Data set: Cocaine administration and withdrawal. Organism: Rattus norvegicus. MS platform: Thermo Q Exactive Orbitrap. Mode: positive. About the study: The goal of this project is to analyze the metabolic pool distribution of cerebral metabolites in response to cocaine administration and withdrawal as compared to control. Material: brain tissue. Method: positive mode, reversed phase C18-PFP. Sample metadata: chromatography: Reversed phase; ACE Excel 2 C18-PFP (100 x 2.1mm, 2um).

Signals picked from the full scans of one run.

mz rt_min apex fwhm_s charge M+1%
296.9 0.64 1.3e5 2 - -
927.8 0.64 1.1e5 3 - -
810.4 0.64 1.0e5 3 - -
792.6 0.64 8.6e4 3 1 50
280.9 0.64 8.5e4 2 - -
180.2 0.64 8.3e4 1 - -
930.1 0.64 8.3e4 1 1 67
784.1 0.64 8.1e4 3 - -
876.0 0.64 8.1e4 3 1 57
965.8 0.64 7.8e4 2 - -
728.2 0.64 7.7e4 3 - -
371.1 0.64 7.6e4 2 - -
964.4 0.64 7.5e4 3 - -
855.8 0.64 7.4e4 2 1 60
936.5 0.64 7.0e4 4 1 69
992.5 0.64 7.0e4 3 - -
848.2 0.64 6.9e4 2 - -
743.3 0.64 6.6e4 3 1 31
899.9 0.64 6.6e4 3 - -
554.8 0.64 6.6e4 2 - -
910.3 0.64 6.5e4 3 - -
651.0 0.64 6.5e4 2 1 57
625.0 0.64 6.4e4 3 1 51
597.4 0.64 6.4e4 4 - -
768.5 0.64 6.2e4 2 - -
561.9 0.64 6.1e4 2 - -
886.0 0.64 6.1e4 4 - -
991.5 0.64 6.0e4 4 - -
697.0 0.64 6.0e4 2 - -
833.9 0.64 6.0e4 2 1 58
944.5 0.64 6.0e4 3 - -
916.6 0.64 5.8e4 4 - -
796.8 0.64 5.8e4 4 1 69
559.0 0.64 5.8e4 2 - -
820.6 0.64 5.8e4 2 - -
969.3 0.64 5.8e4 4 - -
897.4 0.64 5.7e4 2 1 86
736.7 0.64 5.7e4 3 - -
688.5 0.64 5.6e4 2 1 63
860.7 0.64 5.5e4 4 - -
